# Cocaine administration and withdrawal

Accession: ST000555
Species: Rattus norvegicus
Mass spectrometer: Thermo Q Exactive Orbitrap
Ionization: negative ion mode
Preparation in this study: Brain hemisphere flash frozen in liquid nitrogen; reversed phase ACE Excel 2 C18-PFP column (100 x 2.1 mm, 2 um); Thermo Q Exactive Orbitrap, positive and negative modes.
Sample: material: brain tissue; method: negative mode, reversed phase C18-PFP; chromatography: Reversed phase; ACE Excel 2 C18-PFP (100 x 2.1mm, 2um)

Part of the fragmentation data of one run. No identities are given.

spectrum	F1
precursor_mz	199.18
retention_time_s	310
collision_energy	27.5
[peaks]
199.06 (100)

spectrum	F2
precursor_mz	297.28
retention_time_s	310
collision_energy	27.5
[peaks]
185.01 (100)
279.23 (97)
169.12 (22)
280.19 (14)
186.02 (7)
251.24 (5)
197.19 (5)

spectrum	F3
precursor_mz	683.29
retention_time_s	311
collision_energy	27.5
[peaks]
507.22 (100)
591.17 (48)
329.02 (41)
245.04 (28)
508.28 (21)
592.37 (12)
279.26 (11)
403.18 (6)

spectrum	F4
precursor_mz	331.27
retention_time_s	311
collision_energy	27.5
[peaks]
313.22 (100)
314.30 (24)
331.23 (5)
279.24 (5)

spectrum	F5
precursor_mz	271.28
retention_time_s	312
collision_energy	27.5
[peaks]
225.20 (100)
253.22 (22)
155.03 (20)
251.14 (19)
226.16 (17)
235.23 (13)
252.15 (6)
99.04 (6)

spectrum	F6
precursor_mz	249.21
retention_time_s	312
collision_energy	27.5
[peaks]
205.17 (100)
231.12 (17)
204.34 (8)

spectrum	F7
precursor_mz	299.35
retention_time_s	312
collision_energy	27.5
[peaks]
281.24 (100)
253.26 (78)
239.32 (41)
280.28 (31)
254.26 (22)
282.24 (22)
172.16 (12)
184.02 (9)
171.05 (8)
240.23 (8)
297.31 (7)
237.21 (6)
182.93 (6)
184.97 (6)

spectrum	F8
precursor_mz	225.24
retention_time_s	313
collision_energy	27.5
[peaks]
225.24 (100)
207.19 (5)

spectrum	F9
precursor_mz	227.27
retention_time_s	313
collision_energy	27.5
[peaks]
227.18 (100)
208.08 (33)
209.43 (4)

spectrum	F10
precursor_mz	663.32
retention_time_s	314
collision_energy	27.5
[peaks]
435.31 (100)
509.37 (22)
436.35 (18)
491.36 (10)
245.12 (9)
571.28 (8)
510.46 (8)
307.08 (7)
572.34 (4)

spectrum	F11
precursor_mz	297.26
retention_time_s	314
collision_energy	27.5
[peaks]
253.22 (100)
182.94 (30)
138.95 (25)
155.08 (22)
254.36 (15)
297.25 (12)
183.95 (10)
279.29 (5)
225.12 (4)

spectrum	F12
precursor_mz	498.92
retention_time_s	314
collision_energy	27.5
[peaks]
249.22 (100)
225.13 (43)
425.39 (40)
479.81 (34)
481.21 (23)
250.21 (20)
426.29 (15)
428.30 (14)
455.23 (13)
462.11 (13)
435.70 (11)
416.40 (10)
498.98 (9)
427.41 (8)

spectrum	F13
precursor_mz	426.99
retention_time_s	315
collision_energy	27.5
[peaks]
319.21 (100)
213.19 (42)
320.34 (21)
409.29 (7)
407.46 (6)
321.38 (6)
408.35 (5)
383.34 (5)
364.52 (4)

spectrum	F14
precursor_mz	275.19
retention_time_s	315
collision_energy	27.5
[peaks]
231.17 (100)
177.16 (14)
257.19 (6)

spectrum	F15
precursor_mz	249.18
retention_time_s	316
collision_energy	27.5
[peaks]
205.17 (100)
231.13 (7)
151.18 (6)

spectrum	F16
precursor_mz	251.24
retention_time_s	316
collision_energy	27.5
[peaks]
233.16 (100)
234.21 (17)
251.25 (12)
206.23 (7)

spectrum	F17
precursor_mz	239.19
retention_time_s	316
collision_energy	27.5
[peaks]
239.14 (100)
221.18 (11)
222.21 (1)

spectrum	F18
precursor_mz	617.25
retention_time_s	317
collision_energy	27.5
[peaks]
437.20 (100)
301.23 (97)
315.02 (64)
241.06 (43)
257.28 (28)
302.29 (14)
438.17 (14)
223.05 (8)
316.01 (6)
258.17 (5)

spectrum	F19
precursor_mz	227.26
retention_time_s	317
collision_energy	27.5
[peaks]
227.15 (100)
209.19 (1)
153.09 (1)
125.12 (1)

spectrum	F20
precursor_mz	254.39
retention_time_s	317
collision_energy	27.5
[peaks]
254.41 (100)
234.26 (39)
235.36 (11)
233.53 (7)
211.00 (6)
197.14 (4)

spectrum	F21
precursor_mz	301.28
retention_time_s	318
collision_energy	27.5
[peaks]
257.22 (100)
203.10 (5)

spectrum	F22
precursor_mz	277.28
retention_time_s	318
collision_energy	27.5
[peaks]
233.12 (100)
259.08 (26)
257.18 (7)
234.28 (5)
275.19 (5)

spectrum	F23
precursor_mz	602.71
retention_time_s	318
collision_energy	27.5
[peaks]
301.23 (100)
277.23 (81)
257.14 (35)
302.21 (14)
258.31 (8)
278.30 (6)

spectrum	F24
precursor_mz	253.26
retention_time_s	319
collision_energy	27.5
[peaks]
253.18 (100)
235.23 (16)
236.36 (4)
94.87 (1)
233.24 (1)
216.97 (1)

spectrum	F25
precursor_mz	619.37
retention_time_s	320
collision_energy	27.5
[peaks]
303.20 (100)
439.15 (78)
314.95 (50)
240.95 (38)
304.23 (18)
440.28 (17)
259.26 (9)

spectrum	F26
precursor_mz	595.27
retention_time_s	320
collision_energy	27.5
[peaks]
279.23 (100)
415.23 (69)
315.02 (47)
240.99 (43)
280.36 (14)
416.29 (12)

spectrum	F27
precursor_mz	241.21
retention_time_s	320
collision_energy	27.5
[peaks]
241.23 (100)
223.29 (11)
223.94 (1)

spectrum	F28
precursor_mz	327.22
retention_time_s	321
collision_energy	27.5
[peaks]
283.21 (100)
191.11 (10)

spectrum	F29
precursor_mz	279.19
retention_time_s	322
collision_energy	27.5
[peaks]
261.21 (100)
262.19 (6)
279.23 (6)
259.28 (6)

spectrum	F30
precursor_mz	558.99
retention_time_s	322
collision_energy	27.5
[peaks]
427.46 (100)
557.49 (20)
515.34 (18)
459.25 (17)
531.41 (16)
509.10 (12)
428.40 (10)
544.26 (9)
486.56 (9)
528.48 (8)
500.58 (6)
338.22 (6)
221.26 (6)
331.47 (5)

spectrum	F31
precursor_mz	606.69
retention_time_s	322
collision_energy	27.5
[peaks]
303.22 (100)
279.21 (59)
304.20 (12)
259.26 (10)
280.26 (6)

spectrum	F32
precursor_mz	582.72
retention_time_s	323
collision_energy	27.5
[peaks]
279.24 (100)
280.25 (27)
281.20 (8)
267.31 (5)

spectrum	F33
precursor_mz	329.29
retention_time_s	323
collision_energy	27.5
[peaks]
285.25 (100)
231.16 (8)
311.23 (5)

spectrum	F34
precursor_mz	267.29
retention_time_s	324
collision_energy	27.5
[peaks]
267.35 (100)
249.22 (88)
250.15 (24)
82.91 (5)

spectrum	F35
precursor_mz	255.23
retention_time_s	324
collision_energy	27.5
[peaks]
255.17 (100)
237.25 (11)
238.32 (2)

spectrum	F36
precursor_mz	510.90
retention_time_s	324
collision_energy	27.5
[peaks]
281.24 (100)
282.25 (24)
226.93 (16)
283.35 (7)
152.90 (5)

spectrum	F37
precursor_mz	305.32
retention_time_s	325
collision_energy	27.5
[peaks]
261.22 (100)
287.21 (28)
262.31 (10)
207.24 (8)
288.36 (7)
303.24 (5)
285.18 (4)

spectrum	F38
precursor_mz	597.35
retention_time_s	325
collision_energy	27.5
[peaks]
281.26 (100)
417.24 (68)
315.06 (52)
241.03 (39)
282.36 (18)
418.27 (13)
222.94 (4)

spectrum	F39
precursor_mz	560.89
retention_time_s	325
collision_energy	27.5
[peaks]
427.42 (100)
281.24 (59)
255.35 (43)
428.48 (35)
559.36 (29)
297.42 (25)
279.25 (10)
254.09 (10)
516.19 (9)
485.89 (8)
429.45 (8)
485.29 (8)
295.96 (7)
418.11 (6)

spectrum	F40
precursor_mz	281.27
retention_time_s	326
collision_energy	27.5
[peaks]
281.23 (100)
263.29 (42)
264.20 (15)
111.20 (3)
261.32 (2)
196.15 (2)

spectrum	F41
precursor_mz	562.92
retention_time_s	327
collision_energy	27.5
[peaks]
281.25 (100)
531.06 (76)
501.36 (64)
375.22 (56)
545.40 (47)
353.26 (41)
429.40 (38)
546.39 (38)
532.36 (33)
536.03 (27)
508.00 (26)
517.82 (26)
519.61 (25)
257.44 (22)

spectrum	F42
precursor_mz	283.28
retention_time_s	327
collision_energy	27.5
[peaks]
264.18 (100)
283.37 (35)
265.39 (10)

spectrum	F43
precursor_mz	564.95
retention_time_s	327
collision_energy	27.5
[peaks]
281.42 (100)
282.29 (67)

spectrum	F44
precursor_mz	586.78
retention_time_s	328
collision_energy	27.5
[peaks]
281.20 (100)
282.24 (17)

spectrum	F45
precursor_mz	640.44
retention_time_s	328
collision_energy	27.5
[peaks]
478.33 (100)
479.31 (20)
281.26 (7)

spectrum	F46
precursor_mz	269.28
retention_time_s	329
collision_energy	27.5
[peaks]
269.21 (100)
251.30 (57)

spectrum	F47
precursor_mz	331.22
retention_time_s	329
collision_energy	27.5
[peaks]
287.27 (100)
313.28 (37)
233.19 (15)
314.35 (10)
288.40 (10)

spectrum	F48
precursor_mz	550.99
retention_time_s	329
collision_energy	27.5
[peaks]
478.21 (100)
281.20 (87)
479.23 (30)
531.59 (21)
282.57 (17)
532.44 (14)
520.72 (13)
519.38 (12)
268.00 (10)
507.33 (10)
533.78 (9)
311.81 (7)
490.15 (7)
229.39 (7)

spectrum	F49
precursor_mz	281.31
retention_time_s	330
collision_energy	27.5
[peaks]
281.21 (100)
263.21 (84)
264.25 (32)
262.61 (17)
169.12 (5)

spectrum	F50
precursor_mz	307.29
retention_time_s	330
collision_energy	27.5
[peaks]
289.25 (100)
290.18 (21)
288.60 (6)
287.36 (4)

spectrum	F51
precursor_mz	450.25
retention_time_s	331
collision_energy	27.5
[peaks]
253.18 (100)
254.24 (7)

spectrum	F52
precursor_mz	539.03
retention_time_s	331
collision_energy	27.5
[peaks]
507.60 (100)
337.44 (68)
311.31 (63)
505.40 (62)
336.25 (52)
506.95 (47)
312.40 (38)
489.53 (28)
310.34 (27)
405.33 (24)
352.44 (21)
519.58 (19)
353.33 (18)
508.66 (16)

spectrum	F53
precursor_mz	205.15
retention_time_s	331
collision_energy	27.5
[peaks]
205.05 (100)
189.09 (5)
190.20 (1)

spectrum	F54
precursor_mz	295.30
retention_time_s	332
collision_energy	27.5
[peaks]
277.29 (100)
295.26 (34)
278.30 (21)
177.22 (11)
281.04 (9)
196.98 (5)
275.26 (4)

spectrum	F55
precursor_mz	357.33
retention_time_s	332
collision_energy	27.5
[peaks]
313.24 (100)
259.34 (13)
339.26 (8)
314.35 (8)
279.26 (7)

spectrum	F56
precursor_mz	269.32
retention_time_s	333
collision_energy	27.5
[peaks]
269.20 (100)
251.23 (37)
250.57 (4)
203.91 (3)
254.19 (3)

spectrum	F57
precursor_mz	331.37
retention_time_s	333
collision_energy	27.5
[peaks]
313.34 (100)
314.27 (17)

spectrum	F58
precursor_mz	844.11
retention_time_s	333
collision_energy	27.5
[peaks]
782.43 (100)
723.51 (55)
697.55 (31)
724.41 (11)
767.46 (9)
766.53 (6)

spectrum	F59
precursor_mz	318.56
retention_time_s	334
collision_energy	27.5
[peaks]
298.57 (100)
297.86 (34)
299.67 (8)

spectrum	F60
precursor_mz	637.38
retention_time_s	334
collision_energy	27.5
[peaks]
318.51 (100)
317.60 (67)
505.32 (47)
295.34 (26)
506.50 (15)
464.46 (4)
319.53 (4)

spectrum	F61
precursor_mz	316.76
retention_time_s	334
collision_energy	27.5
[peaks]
297.54 (100)
296.46 (6)

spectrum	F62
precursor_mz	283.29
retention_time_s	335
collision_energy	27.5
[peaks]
283.33 (100)
265.37 (50)
266.30 (5)
263.18 (3)

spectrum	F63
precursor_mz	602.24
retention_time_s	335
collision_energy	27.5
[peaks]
571.22 (100)
283.07 (93)
339.80 (87)
255.60 (78)
584.42 (78)
540.58 (48)
495.53 (43)
545.01 (42)
301.26 (40)
453.35 (39)
345.08 (37)
585.34 (36)
600.40 (31)
451.10 (30)

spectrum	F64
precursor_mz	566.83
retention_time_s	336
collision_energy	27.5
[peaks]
519.54 (100)
337.43 (94)
535.69 (76)
365.34 (75)
534.76 (66)
522.69 (56)
548.93 (48)
477.56 (41)
283.05 (30)
293.08 (26)
322.42 (26)
551.54 (26)
352.48 (24)
313.34 (24)

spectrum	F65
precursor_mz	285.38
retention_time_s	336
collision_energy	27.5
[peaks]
266.29 (100)
267.35 (25)
285.42 (22)

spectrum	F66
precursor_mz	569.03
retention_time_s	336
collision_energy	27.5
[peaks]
283.29 (100)
284.29 (15)

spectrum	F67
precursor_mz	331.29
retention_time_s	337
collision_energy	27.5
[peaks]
313.31 (100)
314.26 (24)
331.25 (4)

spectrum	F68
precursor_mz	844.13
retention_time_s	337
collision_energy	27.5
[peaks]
782.38 (100)
723.52 (60)
697.45 (29)
724.44 (12)
767.44 (8)
766.44 (6)

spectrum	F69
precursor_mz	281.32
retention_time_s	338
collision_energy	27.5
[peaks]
281.25 (100)
263.24 (97)
262.22 (32)
261.19 (5)
264.21 (4)

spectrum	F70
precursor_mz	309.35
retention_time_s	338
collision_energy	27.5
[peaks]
291.40 (100)
309.22 (57)
292.26 (51)
265.44 (18)
223.37 (8)
219.25 (7)
169.00 (5)
289.47 (5)
217.01 (5)
154.90 (5)
127.15 (4)

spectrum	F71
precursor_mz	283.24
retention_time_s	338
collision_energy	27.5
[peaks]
283.34 (100)
265.32 (85)
266.31 (18)
163.19 (5)
220.10 (4)

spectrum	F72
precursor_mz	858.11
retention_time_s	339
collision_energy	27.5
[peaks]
553.36 (100)
579.43 (67)
554.34 (37)
782.76 (22)
391.41 (20)
255.29 (16)
794.28 (16)
256.17 (11)
392.27 (10)
723.53 (9)
297.17 (8)
602.31 (7)
780.54 (7)
437.30 (7)

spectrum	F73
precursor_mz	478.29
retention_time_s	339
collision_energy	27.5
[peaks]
281.30 (100)

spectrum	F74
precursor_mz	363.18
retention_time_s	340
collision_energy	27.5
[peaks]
271.14 (100)
289.11 (54)

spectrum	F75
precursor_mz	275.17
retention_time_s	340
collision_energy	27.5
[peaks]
231.16 (100)
177.09 (14)
257.17 (11)

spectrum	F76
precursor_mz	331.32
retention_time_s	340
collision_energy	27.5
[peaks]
313.33 (100)
314.30 (15)

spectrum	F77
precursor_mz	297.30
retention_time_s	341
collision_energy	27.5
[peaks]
279.40 (100)
297.32 (38)
280.18 (29)
253.09 (11)
278.78 (11)
280.95 (11)
276.40 (7)
170.05 (4)
265.10 (4)

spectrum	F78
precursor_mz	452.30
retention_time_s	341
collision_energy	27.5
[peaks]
255.21 (100)
256.19 (5)

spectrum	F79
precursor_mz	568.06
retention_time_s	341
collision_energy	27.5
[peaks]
407.25 (100)

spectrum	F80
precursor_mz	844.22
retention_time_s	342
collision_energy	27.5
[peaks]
782.48 (100)
723.50 (58)
697.54 (31)
724.48 (13)
767.48 (9)

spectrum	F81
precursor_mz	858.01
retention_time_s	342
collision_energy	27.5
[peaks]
579.39 (100)
553.30 (81)
580.37 (19)
554.38 (19)
581.25 (15)
794.22 (15)
780.10 (15)
551.30 (7)
782.34 (6)
768.49 (5)
296.93 (5)
599.27 (5)
813.71 (4)
391.12 (4)

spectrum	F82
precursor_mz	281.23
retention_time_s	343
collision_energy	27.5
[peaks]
263.27 (100)
281.24 (73)
262.43 (33)
264.22 (13)
237.18 (6)
218.12 (5)
248.09 (5)

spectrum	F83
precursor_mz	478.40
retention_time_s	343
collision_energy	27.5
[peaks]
281.20 (100)
282.34 (9)

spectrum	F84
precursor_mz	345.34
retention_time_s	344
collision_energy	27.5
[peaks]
313.29 (100)
314.25 (23)
331.26 (5)

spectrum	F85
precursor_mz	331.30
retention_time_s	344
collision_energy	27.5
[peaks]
313.25 (100)
314.27 (16)

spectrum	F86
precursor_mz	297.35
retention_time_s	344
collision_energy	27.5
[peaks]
279.26 (100)
297.33 (46)
228.07 (15)
268.13 (14)
280.31 (12)
213.20 (11)
253.14 (10)
295.17 (9)
189.17 (7)
182.77 (6)
160.82 (6)
171.18 (5)
147.70 (5)
201.89 (4)

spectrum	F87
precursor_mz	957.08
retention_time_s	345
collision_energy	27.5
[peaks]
478.27 (100)
281.27 (11)

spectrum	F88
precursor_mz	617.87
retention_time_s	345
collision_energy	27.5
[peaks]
599.60 (100)
197.07 (67)
600.62 (58)
556.99 (51)
588.75 (45)
499.47 (42)
573.30 (42)
543.50 (34)
574.65 (34)
617.74 (27)
584.48 (25)
555.69 (25)
378.42 (24)
338.22 (23)

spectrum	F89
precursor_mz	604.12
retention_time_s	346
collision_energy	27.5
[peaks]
457.28 (100)
542.20 (71)
483.24 (14)

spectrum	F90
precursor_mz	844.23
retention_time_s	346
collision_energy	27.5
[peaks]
782.44 (100)
723.51 (62)
697.50 (33)
792.49 (13)
724.51 (13)
767.50 (6)
766.51 (4)

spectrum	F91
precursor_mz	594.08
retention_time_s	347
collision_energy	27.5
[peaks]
433.31 (100)
532.27 (5)
518.44 (5)
459.34 (5)
